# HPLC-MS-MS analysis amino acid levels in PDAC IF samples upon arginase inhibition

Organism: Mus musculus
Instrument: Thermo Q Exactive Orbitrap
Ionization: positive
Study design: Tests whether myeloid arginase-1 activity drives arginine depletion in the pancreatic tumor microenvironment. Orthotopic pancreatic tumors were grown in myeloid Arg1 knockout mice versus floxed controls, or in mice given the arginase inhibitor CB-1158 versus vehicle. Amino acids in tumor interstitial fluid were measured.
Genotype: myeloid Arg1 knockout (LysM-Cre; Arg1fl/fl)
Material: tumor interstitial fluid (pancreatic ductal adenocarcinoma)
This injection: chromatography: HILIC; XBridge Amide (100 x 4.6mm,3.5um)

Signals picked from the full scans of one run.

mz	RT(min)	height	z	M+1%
271.274	5.80	8.3e4	-	-
228.159	5.80	6.7e4	-	-
490.352	5.80	5.7e4	-	-
284.126	5.80	5.6e4	-	-
157.170	5.80	4.8e4	-	-
245.099	5.80	4.0e4	-	-
212.118	5.82	4.9e5	1	16
131.081	5.82	1.5e5	-	-
468.368	5.82	1.2e5	1	34
366.263	5.82	1.1e5	-	-
304.230	5.82	6.2e4	-	-
322.233	5.82	5.6e4	-	-
125.000	5.82	3.9e4	-	-
462.297	5.85	5.0e5	1	27
476.254	5.85	3.3e5	1	19
460.279	5.85	1.7e5	-	-
462.321	5.85	1.2e5	1	30
466.351	5.85	8.2e4	-	-
348.274	5.85	7.1e4	-	-
423.214	5.85	6.5e4	-	-
280.096	5.85	6.1e4	-	-
403.208	5.85	4.9e4	-	-
172.097	5.85	4.7e4	-	-
486.294	5.85	4.6e4	-	-
95.060	5.87	1.0e6	-	-
302.305	5.87	3.9e5	1	19
302.214	5.87	3.5e5	1	22
460.293	5.87	2.5e5	2	81
124.083	5.87	2.4e5	-	-
288.160	5.87	1.1e5	-	-
470.757	5.87	8.8e4	-	-
495.940	5.87	7.2e4	-	-
124.334	5.87	5.5e4	-	-
448.744	5.87	5.0e4	-	-
324.168	5.87	4.5e4	-	-
446.398	5.87	4.1e4	-	-
342.263	5.90	4.1e5	1	18
492.771	5.90	1.2e5	-	-
436.281	5.90	1.0e5	-	-
424.282	5.90	8.8e4	-	-
279.647	5.90	8.8e4	-	-
496.747	5.90	8.5e4	-	-
286.212	5.90	6.9e4	-	-
416.267	5.90	6.3e4	-	-
317.211	5.90	6.1e4	-	-
144.175	5.90	5.6e4	-	-
430.352	5.90	5.4e4	-	-
418.243	5.90	5.1e4	-	-
75.057	5.90	4.8e4	-	-
104.107	5.90	4.6e4	-	-
310.152	5.90	4.3e4	-	-
250.093	5.92	7.2e5	1	10
438.320	5.92	2.8e5	-	-
335.221	5.92	2.1e5	1	23
339.240	5.92	9.4e4	-	-
390.321	5.92	6.9e4	-	-
341.304	5.92	6.2e4	-	-
240.232	5.92	4.9e4	-	-
439.194	5.92	4.5e4	-	-
468.344	5.94	9.8e5	1	28
300.199	5.94	7.9e5	1	15
300.289	5.94	5.2e5	1	19
202.969	5.94	2.0e5	-	-
234.917	5.94	1.6e5	-	-
277.105	5.94	1.4e5	-	-
410.266	5.94	1.2e5	-	-
214.141	5.94	9.1e4	-	-
326.217	5.94	8.9e4	-	-
298.185	5.94	6.4e4	-	-
220.941	5.94	6.1e4	-	-
269.222	5.94	5.3e4	-	-
161.993	5.94	4.8e4	-	-
230.115	5.94	4.3e4	-	-
240.028	5.94	4.3e4	-	-
414.321	5.97	6.4e5	1	21
388.269	5.97	3.3e5	1	23
340.248	5.97	2.0e5	-	-
330.250	5.97	1.9e5	-	-
434.180	5.97	1.9e5	-	-
492.249	5.97	1.7e5	-	-
146.019	5.97	1.6e5	-	-
477.245	5.97	1.4e5	-	-
372.274	5.97	1.2e5	-	-
490.291	5.97	1.2e5	-	-
456.316	5.97	1.2e5	-	-
412.290	5.97	1.0e5	-	-
433.219	5.97	1.0e5	-	-
372.285	5.97	1.0e5	-	-
347.146	5.97	8.6e4	-	-
317.189	5.97	7.1e4	-	-
368.264	5.97	6.7e4	-	-
319.115	5.97	6.7e4	-	-
348.310	5.97	4.9e4	-	-
417.153	5.97	4.6e4	-	-
436.305	5.97	4.5e4	-	-
337.125	5.97	3.9e4	-	-
328.248	5.99	1.7e5	-	-
476.276	5.99	1.3e5	-	-
452.276	5.99	1.0e5	-	-
430.338	5.99	9.5e4	-	-
131.156	5.99	8.7e4	-	-
459.351	5.99	8.0e4	-	-
337.237	5.99	8.0e4	-	-
455.109	5.99	7.8e4	-	-
272.197	5.99	6.5e4	-	-
118.830	5.99	6.5e4	-	-
389.193	5.99	5.3e4	-	-
93.065	5.99	3.9e4	-	-
412.305	6.01	4.4e5	1	24
182.190	6.01	2.5e5	-	-
203.139	6.01	2.3e5	-	-
276.199	6.01	1.3e5	-	-
370.270	6.01	1.1e5	-	-
253.191	6.01	1.1e5	-	-
212.164	6.01	1.1e5	-	-
250.956	6.01	3.9e4	-	-
386.289	6.04	8.2e5	1	24
289.223	6.04	6.4e5	1	10
288.228	6.04	3.0e5	-	-
429.295	6.04	2.5e5	1	24
338.232	6.04	2.4e5	-	-
266.196	6.04	2.2e5	-	-
231.170	6.04	1.7e5	-	-
208.144	6.04	1.6e5	-	-
382.258	6.04	1.5e5	-	-
259.176	6.04	1.3e5	-	-
410.289	6.04	1.1e5	-	-
269.126	6.04	9.7e4	-	-
168.113	6.04	7.5e4	-	-
274.274	6.04	6.9e4	-	-
183.113	6.04	6.5e4	-	-
268.131	6.04	6.5e4	-	-
253.152	6.04	5.8e4	-	-
152.070	6.04	5.8e4	-	-
165.113	6.04	5.5e4	-	-
252.157	6.04	4.6e4	-	-
192.159	6.06	1.0e6	1	9
384.274	6.06	7.3e5	1	26
246.206	6.06	6.2e5	1	14
274.183	6.06	3.8e5	-	-
480.277	6.06	3.4e5	1	32
498.355	6.06	2.2e5	-	-
154.086	6.06	2.0e5	-	-
498.287	6.06	1.4e5	-	-
478.400	6.06	1.2e5	-	-
170.129	6.06	1.2e5	-	-
83.063	6.06	1.1e5	-	-
389.290	6.06	8.9e4	-	-
272.258	6.06	8.6e4	-	-
480.330	6.06	7.7e4	-	-
155.087	6.06	7.3e4	-	-
274.237	6.06	6.9e4	-	-
301.187	6.06	6.3e4	-	-
290.233	6.06	6.1e4	-	-
456.331	6.06	5.8e4	-	-
181.036	6.06	5.4e4	-	-
260.222	6.06	5.3e4	-	-
286.249	6.06	5.3e4	-	-
276.217	6.06	4.3e4	-	-
360.274	6.09	5.6e5	1	23
172.972	6.09	3.8e5	-	-
188.946	6.09	3.5e5	-	-
473.264	6.09	3.4e5	1	27
312.216	6.09	3.0e5	-	-
117.113	6.09	2.7e5	-	-
358.269	6.09	1.9e5	-	-
416.322	6.09	1.3e5	-	-
275.068	6.09	1.1e5	-	-
156.998	6.09	1.1e5	-	-
484.302	6.09	1.1e5	-	-
232.993	6.09	9.3e4	-	-
363.239	6.09	8.9e4	-	-
302.232	6.09	8.6e4	-	-
217.019	6.09	8.5e4	-	-
422.195	6.09	6.4e4	-	-
174.185	6.09	6.0e4	-	-
198.010	6.09	5.6e4	-	-
187.107	6.09	5.5e4	-	-
181.022	6.09	5.2e4	-	-
274.165	6.09	5.0e4	-	-
230.211	6.09	4.7e4	-	-
190.944	6.09	4.5e4	-	-
197.039	6.11	3.7e5	-	-
358.258	6.11	3.1e5	1	20
156.845	6.11	2.5e5	-	-
158.843	6.11	2.5e5	-	-
154.050	6.11	1.8e5	-	-
161.092	6.11	1.0e5	-	-
113.034	6.11	9.8e4	-	-
140.871	6.11	9.3e4	-	-
177.066	6.11	8.4e4	-	-
142.869	6.11	8.3e4	-	-
175.048	6.11	7.3e4	-	-
486.328	6.11	4.9e4	-	-
243.958	6.11	4.3e4	-	-
300.277	6.13	4.9e5	2	41
300.228	6.13	2.1e5	1	15
453.167	6.13	1.1e5	-	-
336.216	6.13	8.2e4	-	-
463.230	6.13	6.7e4	-	-
